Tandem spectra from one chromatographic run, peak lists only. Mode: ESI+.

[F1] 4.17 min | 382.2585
382.2574;100  184.0730;37  107.0708;20  258.1154;17  173.1355;17  163.1176;17  233.1072;17  104.1062;16  106.0459;16  109.0685;16  121.1031;16  85.0613;16  109.1028;16  99.0793;15  339.1436;15  367.2262;15  153.0863;15  192.0440;15  285.2215;15  359.1237;15  145.1039;14  157.0530;14

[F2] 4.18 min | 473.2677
473.2654;100  179.0485;95  179.1436;55  162.0227;31  295.2240;25  139.0825;24  277.2183;24  288.1603;22  237.0985;19  471.3025;19  457.2476;18  151.8093;17  227.1262;17  296.2299;17  387.1710;17  148.0929;17  184.0784;17  219.0832;17  225.1497;17  116.0080;16  139.0621;16  151.1500;16

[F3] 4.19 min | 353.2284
353.2302;100  104.1068;45  351.2005;28  169.1057;26  317.1771;25  219.0744;24  251.1709;24  263.2040;24  318.2065;24  182.1086;23  217.0922;23  243.2214;23  134.0680;22  217.1920;22  254.2004;22  306.9157;22  207.1043;21  184.0742;20  247.1723;20  321.2189;20  329.1770;20  129.0544;20

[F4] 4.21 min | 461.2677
461.2689;100  163.1467;52  190.9559;38  403.2599;32  459.2311;31  159.1191;26  162.0201;26  175.1911;26  222.1270;26  443.2630;26  278.0867;25  323.2020;23  144.0042;23  151.1158;23  217.1454;22  267.1509;22  397.2240;22  426.2311;22  97.1015;21  125.0959;21  204.0919;21  219.2066;21

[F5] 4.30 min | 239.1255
239.1236;100  181.1206;21  199.0250;21  193.1300;20  145.1028;17  223.0445;14  139.0360;13  163.0718;12  196.1055;12  191.1453;11  151.1448;9

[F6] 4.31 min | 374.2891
374.2934;100  177.1623;33  244.1131;31  372.2704;31  217.1417;29  102.0906;29  156.1060;29  239.1262;29  319.1977;28  334.6548;28  113.0590;27  187.1112;27  211.1675;27  185.9743;26  201.1066;25  246.7963;24  367.1078;23  175.1010;23  202.1529;23  297.2051;23  99.0550;22  118.0920;22

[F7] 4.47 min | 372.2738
372.2744;100  95.0865;23  279.2288;23  341.1269;17  297.2403;16  169.1589;16  288.1347;16  175.0773;14  183.1390;14  213.1138;13  81.0721;13  85.0300;13  96.0906;13  194.0694;13  223.1041;13  151.1492;13  177.1626;13  211.1647;13  327.0877;13  139.1088;12  180.1384;12  161.1423;12

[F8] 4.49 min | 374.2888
374.2905;100  85.0285;12  195.1731;8  279.2282;5  145.0499;5  204.1207;5  85.0490;5  372.2757;4  297.2462;4  144.1042;4  100.1202;4  127.1114;4  235.1488;4  209.1467;4  297.2054;4  234.1025;4  175.1116;3  195.1418;3  291.2395;3  295.1233;3  177.1628;3  227.1468;3

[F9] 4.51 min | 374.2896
374.2909;100  145.0488;13  85.0292;7  352.1386;6  297.2145;6  249.1516;6  96.0887;5  161.1322;5  106.0500;5  181.0939;5  213.1023;5  119.0875;5  280.2256;5  107.0037;5  144.1131;5  355.1571;5  367.1805;5  101.0590;4  166.0994;4  171.1028;4  177.0990;4  185.0932;4

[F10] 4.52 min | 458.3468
458.3488;100  356.3135;34  425.2496;30  219.2097;19  145.0501;18  144.0932;18  289.1498;17  266.1942;16  136.0722;16  189.0450;16  213.1140;16  288.1247;16  439.2252;16  227.0899;15  104.0416;15  137.0962;15  174.0775;15  401.1584;15  189.1463;14  204.1086;14  121.1041;13  128.0743;13

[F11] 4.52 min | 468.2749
468.2775;100  465.2437;82  466.2589;65  133.1046;50  117.0736;48  167.1044;45  459.7158;42  423.1975;42  107.0882;41  152.0816;40  197.1276;40  241.1384;40  345.2382;40  369.0834;37  281.1331;36  145.1053;35  112.0787;34  209.1151;34  298.1555;34  121.0694;33  214.1297;30  246.1180;30

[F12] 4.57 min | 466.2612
466.2623;100  430.2947;23  345.2421;21  346.2480;15  173.0935;14  173.1335;14  129.0671;13  327.2322;13  227.1288;12  215.1378;12  109.0655;11  99.0431;11  138.1007;11  107.0840;10  133.0633;10  95.0820;10  150.0598;10  159.1740;10  163.1471;10  405.2490;10  257.1551;10  151.0641;10

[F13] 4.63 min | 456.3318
456.3296;100  85.0289;12  253.2130;10  317.2502;6  259.2055;6  171.1154;6  240.2333;6  441.2694;6  126.0670;5  225.1404;5  279.1490;5  209.1288;5  136.1205;5  137.1355;5  217.1969;5  234.1781;5  259.1606;5  454.2779;5  99.0845;4  189.1101;4  408.2156;4  146.0467;4

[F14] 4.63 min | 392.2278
113.0591;100  114.0625;37  203.0793;15  240.2633;15  227.0382;13  375.2599;13  135.1140;12  377.2461;11  101.0687;11  252.1966;11  327.0977;11  125.0450;10  201.1061;10  371.1051;10  127.0842;9  275.1507;9  377.2764;9  373.2796;9  232.0891;8  355.2048;8  375.2140;8  376.2057;8

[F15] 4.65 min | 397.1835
397.1849;100  135.1167;31  227.1258;31  292.0012;30  261.1528;28  147.0741;27  380.2484;27  121.0667;26  215.1420;26  285.0902;26  147.0572;25  148.0806;25  176.8155;25  155.1046;25  279.1930;25  129.0700;24  124.0829;23  192.9834;23  280.1255;23  187.1494;22  255.1248;22  353.2455;22

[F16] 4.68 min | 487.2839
487.2844;100  297.1764;39  453.3333;38  358.1585;37  227.1263;32  183.1042;30  137.1343;29  189.1217;29  470.2930;29  86.0985;27  255.2122;27  343.1827;27  196.1810;27  206.1023;27  209.1181;27  228.1266;27  247.1283;27  305.1179;27  454.2966;27  236.1089;26  277.1539;26  301.2516;26

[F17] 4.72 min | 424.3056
424.3084;100  165.1308;22  167.0505;18  217.1965;18  114.0544;15  100.0845;15  422.6877;15  121.1007;14  109.1049;14  147.1178;14  393.2170;14  407.2966;14  189.1683;14  161.1349;13  303.0309;13  389.2425;13  99.0789;13  101.0631;13  273.1107;13  330.1711;13  309.1070;12  422.2457;12

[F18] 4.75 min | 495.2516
495.2515;100  493.2380;99  383.1641;43  385.1710;30  280.1391;19  249.1055;18  233.0942;17  384.1811;17  477.2632;17  162.0183;15  145.0934;14  250.1429;14  450.2478;14  95.0860;14  275.1701;14  333.2832;14  378.2377;14  153.0879;13  163.1458;13  201.1492;13  233.1166;13  285.0973;13

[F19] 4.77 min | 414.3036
385.7459;100  207.1473;91  227.1250;87  263.2008;80  157.0482;78  351.2297;78  95.0841;76  192.1823;76  203.1256;76  312.2381;76  333.2070;76  129.0748;73  183.0962;73  209.0923;73  412.2994;73  97.0987;71  99.0472;71  190.0926;69  202.0400;69  222.0556;69  85.0302;67  144.1020;67

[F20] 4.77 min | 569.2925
569.2966;100  381.1931;26  427.2490;20  245.1414;18  251.1247;15  163.1179;15  395.1981;14  125.0941;14  181.0513;14  311.6789;14  305.2155;13  553.3694;13  93.0676;12  193.0474;12  227.1304;12  567.4350;12  332.1935;12  401.2147;12  566.3253;12  165.1296;11  177.1257;11  257.1458;11

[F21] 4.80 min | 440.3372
440.3387;100  145.1050;24  265.1550;23  304.1717;23  322.1322;23  278.8998;22  189.1705;20  215.1037;20  217.1326;19  378.2406;19  423.2805;19  119.0851;18  284.1558;18  91.0542;18  275.1246;18  424.2070;18  83.0509;17  143.0874;17  317.0838;17  343.2187;17  403.1904;17  253.1529;16

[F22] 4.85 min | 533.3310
515.3317;100  373.2270;69  125.0991;67  473.2439;66  531.2806;60  184.0741;58  369.2237;55  516.3185;53  229.1659;49  518.3212;49  177.0571;47  387.2398;45  419.2447;43  316.2808;41  386.6779;41  281.0770;40  199.1177;39  157.0834;38  319.1525;38  422.2587;38  497.3021;38  349.2015;37

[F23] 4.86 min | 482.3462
482.3483;100  204.1239;9  145.0493;7  159.0827;7  147.1181;6  378.1719;5  81.0740;5  321.2437;5  480.2903;4  215.0605;4  220.0835;4  424.3066;4  99.0820;4  109.1008;4  123.0382;4  185.0929;4  203.1113;4  342.2721;4  173.0981;4  186.9263;4  221.0773;4  281.1767;4

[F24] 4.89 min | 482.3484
482.3491;100  183.1228;11  241.1484;11  144.1042;10  201.1281;10  243.1588;10  297.1624;10  97.0613;10  227.1078;10  253.1786;10  480.2655;10  121.0996;9  245.1379;9  262.1481;9  285.1071;9  93.0329;8  147.1128;8  147.1466;8  249.2175;8  277.0873;8  351.2010;8  380.7628;8

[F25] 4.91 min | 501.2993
501.3009;100  305.2458;28  483.2987;22  99.0813;22  259.2407;20  173.1345;16  163.1492;15  162.0203;14  380.2623;14  484.2694;13  499.2573;12  111.0731;11  151.1277;11  191.1095;11  174.1314;10  196.1390;10  306.2505;10  212.1120;10  173.1564;10  187.0595;10  398.2698;10  133.0551;10

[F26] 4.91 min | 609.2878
609.2841;100  307.1873;27  129.0972;22  265.0808;22  359.2330;22  133.0643;21  592.2974;20  209.0777;19  570.3647;19  607.3180;19  184.0754;18  213.1196;18  566.2771;18  313.1426;18  173.9881;17  293.2207;17  457.7365;17  485.2311;17  205.0114;17  253.0582;17  463.2835;17  492.7836;17

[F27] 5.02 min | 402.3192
402.3214;100  400.3048;11  145.0499;9  383.2903;8  144.1019;7  197.1906;6  306.1447;5  85.0271;5  86.0357;5  149.0831;5  109.1016;4  120.0827;4  223.2082;4  192.1020;4  336.1576;4  366.2748;4  97.1006;4  165.1716;4  85.0649;4  111.0794;4  129.0656;4  144.0851;4

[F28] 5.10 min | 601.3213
227.1298;100  598.3181;40  413.2155;36  410.2207;32  583.3109;31  189.1139;29  279.1231;27  209.1553;25  141.0912;23  171.1002;23  397.2132;23  227.0958;23  241.0734;23  599.2596;23  317.7407;22  327.1526;22  501.3215;22  179.1055;21  285.1295;21  125.0987;21  413.2560;21  584.3253;21

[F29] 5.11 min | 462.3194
462.3226;100  403.2488;30  232.1443;19  442.2626;17  239.1725;17  414.2626;17  175.0668;15  136.0907;15  143.1019;15  119.0853;14  337.2099;14  398.2319;14  336.0151;14  164.0326;13  227.1288;13  279.2272;13  283.2017;13  293.1765;13  125.0564;13  145.0969;13  207.1355;12  299.1396;12

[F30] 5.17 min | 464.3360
464.3376;100  171.1153;11  269.1593;9  119.0876;9  206.1623;7  241.1633;7  163.1533;7  203.1425;7  123.1155;6  169.1030;6  99.0809;6  161.0969;6  163.1076;6  441.2500;6  454.2115;6  157.1055;6  211.1445;6  231.1002;6  122.1121;6  267.1374;6  430.2836;6  157.0531;6

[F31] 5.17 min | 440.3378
440.3396;100  438.2001;63  438.1425;29  338.3069;19  436.4857;18  121.1041;17  438.3315;17  301.2342;16  105.0700;15  119.0897;15  165.0462;15  221.0446;15  323.1882;15  437.1933;15  148.0710;14  109.0987;14  135.0798;14  157.1005;14  181.1610;14  209.1641;14  324.1735;14  133.0667;13

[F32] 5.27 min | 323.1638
323.1633;100  321.2061;50  177.0898;24  307.1678;20  229.0807;19  151.0784;18  254.1205;17  259.1712;17  107.0511;16  120.0565;16  147.0794;15  190.1307;15  168.0530;15  305.2010;15  193.1217;14  175.0773;13  201.0670;13  229.1195;13  138.0632;13  203.1139;13  242.1010;13  165.0537;13

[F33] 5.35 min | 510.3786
510.3793;100  508.2748;28  97.1061;27  477.3323;27  133.1053;26  99.1102;25  239.0116;24  85.0647;24  431.2244;24  217.0325;23  265.1384;23  342.2007;23  98.0938;22  266.2291;22  267.1592;22  325.2381;22  171.1023;21  277.1031;21  277.1461;21  304.1956;21  410.9807;21  111.0434;20

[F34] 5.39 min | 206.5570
105.0351;100  198.0144;26  106.0377;22  141.0889;21  108.9572;20  176.9983;20  179.0042;18  146.0134;17  160.9909;16  197.0074;15  200.9994;14  105.0577;11

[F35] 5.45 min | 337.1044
337.1029;100  149.0961;22  328.6638;22  317.1838;17  196.1168;16  281.2267;16  293.1801;16  273.1962;14  194.0973;13  335.2601;13  79.0550;12  205.1256;12  278.2224;12  309.2014;12  335.1872;11  184.0728;11  214.0861;11  115.1160;10  291.1887;10  177.0540;9  243.1404;9  321.2542;9

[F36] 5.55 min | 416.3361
416.3340;100  399.2289;19  215.1268;15  401.2169;14  103.0382;13  139.1084;13  207.1378;13  101.0627;13  268.1464;13  85.0308;12  91.9257;12  109.1003;12  133.0548;12  145.0448;12  281.1403;12  312.2808;12  315.1643;12  414.3209;12  398.3420;11  410.1616;11  99.0785;11  279.1256;11

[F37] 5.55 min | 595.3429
595.3438;100  593.3336;54  275.1230;34  152.1204;34  263.1673;24  407.2267;23  111.0812;22  123.0819;22  310.1758;22  435.2369;22  83.0454;20  437.2334;20  193.1213;20  243.1768;20  333.1692;20  162.1014;19  228.1287;19  267.1462;19  385.2711;19  110.0593;18  183.1143;18  223.1213;18

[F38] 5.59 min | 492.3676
492.3681;100  85.0282;15  415.2490;8  95.0839;8  189.1176;8  99.0824;7  456.7484;7  200.1531;7  245.1456;7  120.0696;7  136.1232;7  208.1398;7  296.1915;7  229.1850;6  459.3098;6  303.9741;6  405.1967;6  127.1001;6  179.1480;6  109.0652;5  109.1027;5  165.1279;5

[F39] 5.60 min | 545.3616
545.3659;100  184.0739;10  543.2958;7  503.3146;7  504.3342;7  173.1563;6  263.1356;4  241.1846;4  223.1353;4  277.1104;4  323.1914;4  259.1291;4  367.2107;4  376.2219;4  307.1698;4  143.0971;3  251.1609;3  300.1737;3  333.2027;3  525.3325;3  151.1130;3  222.0552;3

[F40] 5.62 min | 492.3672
492.3676;100  490.3332;18  245.2408;16  318.1704;16  433.7645;16  414.2303;14  131.0915;13  201.1039;12  294.1833;12  358.2223;12  486.1924;12  195.0989;11  447.2310;11  97.0417;11  108.0921;11  173.1250;11  199.1599;11  135.1167;11  297.2174;10  406.2599;10  421.7053;10  472.7834;10

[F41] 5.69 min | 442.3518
442.3513;100  103.0392;9  85.0280;9  269.1884;5  423.3374;5  173.0882;4  338.3078;4  155.0875;4  188.0986;4  133.0966;4  301.1924;4  119.0855;4  365.2214;3  394.1292;3  90.0624;3  151.1130;3  269.2668;3  283.1697;3  311.1792;3  381.2486;3  440.3480;3  177.1121;3

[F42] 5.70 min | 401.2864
401.2870;100  399.2066;11  399.3253;10  142.1268;8  355.1831;7  399.1622;7  271.1360;7  356.2197;7  96.0632;6  189.1105;6  238.1971;6  386.2617;6  137.1381;6  85.0318;6  246.1678;5  273.2190;5  92.0615;5  209.1322;5  249.0540;5  277.0972;5  163.1532;5  330.1888;5

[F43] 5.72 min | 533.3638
533.3662;100  245.1408;45  531.3559;37  437.2467;31  400.6873;27  183.1416;26  107.0881;24  259.0553;24  312.2022;24  151.0713;23  176.1196;23  367.2449;23  481.3344;23  229.1407;22  383.2497;22  455.3150;22  184.1131;21  227.0596;21  227.1384;21  349.2628;21  498.5025;21  265.1065;21

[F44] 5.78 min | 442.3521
442.3553;100  123.1197;41  168.1097;35  272.1139;32  252.1939;30  85.0263;27  217.1680;25  317.1869;24  368.2722;24  387.1465;24  201.1236;23  259.2412;23  408.2770;23  255.0896;22  283.1732;22  382.0810;22  145.0523;21  165.0920;21  165.1586;21  323.2593;21  423.2808;21  304.1511;20

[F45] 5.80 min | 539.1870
539.1895;100  115.1117;16  537.3347;15  412.2589;13  233.1667;12  321.1899;12  143.1020;12  190.0457;12  99.0491;11  157.1205;11  519.2526;10  123.0690;10  191.1568;10  194.1639;10  351.2684;10  105.0720;10  227.1246;10  289.1769;10  103.0426;9  127.0756;9  175.1346;9  245.1474;9

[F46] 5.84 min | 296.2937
296.2968;100  97.1007;21  95.0867;21  121.0998;21  210.0927;19  135.0799;18  145.1007;17  211.2113;16  107.0883;15  157.1082;15  253.0935;15  92.0522;14  191.0658;14  277.2127;12  280.2426;8

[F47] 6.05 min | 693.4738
693.4788;100  135.0824;18  341.2642;17  365.1312;16  307.2057;13  291.1995;11  117.0882;11  691.3580;10  221.1221;9  437.2089;9  287.1662;9  342.2599;9  537.3011;9  273.1902;8  455.1892;8  691.5320;8  163.1155;8  349.2134;8  388.2027;8  406.2048;8  490.3389;8  358.3137;8

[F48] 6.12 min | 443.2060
363.3103;100  443.2046;71  364.3142;28  195.1219;28  133.0862;15  177.1166;10  195.0751;8  198.0850;8  305.0656;8  361.2349;8  238.2280;8  360.7068;8  102.0423;8  201.1604;8  231.2139;8  277.0012;8  284.1262;8  327.1347;7  111.1109;7  142.9433;7  342.2719;7  425.2321;7

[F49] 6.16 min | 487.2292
487.2327;100  405.2868;8  407.3400;7  227.0752;5  311.2677;5  111.0271;5  205.1173;5  407.2629;5  345.2150;5  133.0807;5  273.1833;5  169.1239;5  485.2934;5  91.0537;4  197.1167;4  249.0702;4  269.1661;4  407.3853;4  443.2062;4  217.1520;4  141.0418;4  195.0579;4

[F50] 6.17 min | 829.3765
487.2288;100  531.2582;30  385.2947;29  488.2365;21  175.1341;21  465.2559;17  233.1735;17  481.2125;17  381.1678;16  420.2513;13  468.2528;13  246.1434;12  386.2975;12  168.0895;12  229.1596;11  299.0885;11  401.2566;11  407.2969;10  465.3248;10  467.2966;10  819.9724;10  261.1790;10

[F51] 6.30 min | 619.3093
619.3104;100  499.3591;9  500.3640;5  239.0864;3  577.3645;3  483.3164;3  617.3468;3  281.2067;2  515.3556;2  425.3490;2  531.2488;2  89.0636;2  304.1863;2  263.1101;2  540.3511;2  617.2819;2  118.0922;2  501.3264;2  280.2424;2  160.0446;2  195.0919;2  233.1743;2

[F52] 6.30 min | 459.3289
459.3293;100  376.1877;6  163.1025;6  245.1942;5  179.1030;5  195.1197;5  159.1163;5  189.1025;5  235.0147;5  281.2067;5  363.3139;5  174.0723;4  227.1770;4  391.3276;4  429.2722;4  111.0816;4  160.1177;4  177.0408;4  319.2870;4  439.3655;4  457.3207;4  166.1688;4

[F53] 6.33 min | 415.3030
415.3018;100  381.2993;26  241.0888;25  413.2944;23  120.0631;22  227.1228;19  249.1766;19  323.2703;18  123.1176;17  413.2134;17  85.0208;17  173.8226;16  381.2610;16  273.2651;15  275.2505;15  195.0305;14  219.1683;14  313.1391;14  413.3430;14  272.2324;13  245.1940;13  297.1761;13

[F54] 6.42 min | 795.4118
795.4158;100  675.4673;13  173.1527;11  117.0921;8  693.4804;7  694.4727;7  175.1350;5  115.1130;5  695.4855;5  715.5289;5  231.1940;5  176.1410;5  233.1758;4  289.2501;4  696.4897;4  231.1534;4  289.2129;4  466.3452;3  676.4732;3  490.3115;3  325.1819;3  160.1505;3

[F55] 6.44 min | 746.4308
649.4509;100  650.4526;40  651.4542;12  184.0864;7  699.4719;7  177.1044;7  665.3937;6  447.3074;6  227.1891;6  371.1679;5  649.1430;5  652.4554;5  729.4981;5  267.1799;5  463.3056;5  254.0924;5  229.1535;5  454.3604;5  265.1104;4  730.4989;4  731.4465;4  201.1097;4

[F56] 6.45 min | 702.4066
605.4236;100  606.4239;25  607.4329;12  602.4612;11  605.3558;10  179.1030;9  89.0599;7  259.0847;7  377.1889;7  173.1147;7  587.4158;7  145.0982;7  321.0903;7  531.1600;7  134.0864;7  363.2684;7  403.1635;6  448.2640;6  265.1849;6  297.1937;6  298.1936;6  575.5853;6

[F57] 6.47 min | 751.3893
751.3856;100  631.4346;18  749.5027;9  227.1321;9  395.2257;9  628.3770;9  272.1691;8  747.4269;8  649.4464;8  251.2024;7  419.2312;7  423.1957;7  558.3021;7  123.0736;7  363.2837;7  428.1467;7  338.2168;7  349.2003;7  413.1979;7  465.1335;7  529.2983;7  671.5364;7

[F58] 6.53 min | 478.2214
163.0749;100  327.1600;64  328.1637;36  164.0839;32  203.1106;31  210.1129;20  189.1081;20  476.3256;20  89.0617;17  377.2237;17  155.1051;16  133.0852;15  204.1109;15  97.1046;15  464.2320;15  87.0436;14  165.0847;14  291.1175;14  125.1345;14  136.0932;14  259.1712;13  99.0809;13

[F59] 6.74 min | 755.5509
157.1222;100  215.1641;82  99.0813;34  115.0753;32  233.1765;24  158.1262;23  216.1674;19  273.2052;18  117.0917;17  175.1296;17  176.1350;14  331.2439;12  752.5164;12  159.1384;12  445.2318;11  291.2188;11  755.5416;10  117.0703;9  274.2089;9  101.0960;8  349.2517;7  753.5194;7

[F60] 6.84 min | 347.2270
347.2271;100  203.1104;29  232.1321;18  145.0691;11  290.1737;10  287.1921;10  213.0788;10  113.0610;9  193.0524;9  307.1407;9  173.0447;8  234.1754;8  332.2980;8  89.0634;8  249.1858;8  174.0915;8  267.1044;8  191.0669;7  277.1202;7  308.1428;7  227.0626;7  247.1028;7

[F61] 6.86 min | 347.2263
347.2273;100  203.1093;33  249.1021;27  331.1811;24  251.1010;18  87.0423;15  173.0477;15  307.1419;14  259.1580;13  193.1190;13  183.1013;13  174.0944;12  232.1564;12  289.1293;12  231.0442;12  232.1318;10  231.0879;10  271.1174;10  290.1318;9  131.0869;9  311.1371;9  209.0717;8

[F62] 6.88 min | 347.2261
347.2252;100  232.1351;42  174.0483;16  231.0894;13  203.1131;13  310.7013;13  151.0786;12  161.1345;12  289.1244;11  286.1871;11  191.0592;10  174.0858;10  133.0710;10  150.1401;10  100.0742;9  213.0845;9  318.2011;9  231.0015;9  307.1418;9  129.0110;9  249.1197;9  107.0653;9

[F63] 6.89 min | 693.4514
693.4544;100  691.3821;25  691.4532;25  691.3271;22  167.1119;18  363.2637;17  189.1624;16  203.1392;16  259.1673;16  450.3547;16  376.2409;15  110.1054;15  325.2832;15  470.2961;15  201.0838;14  229.1740;13  461.2791;13  621.4207;13  95.0858;13  487.3868;13  171.0635;12  220.1007;12

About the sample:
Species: Homo sapiens
MS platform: maXis
Run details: time: Week 9; clinical group: healthy; material: skin swab, armpit; method: reverse phase C18, positive ESI, Maxis Impact II
Title: Lululemon clothes study
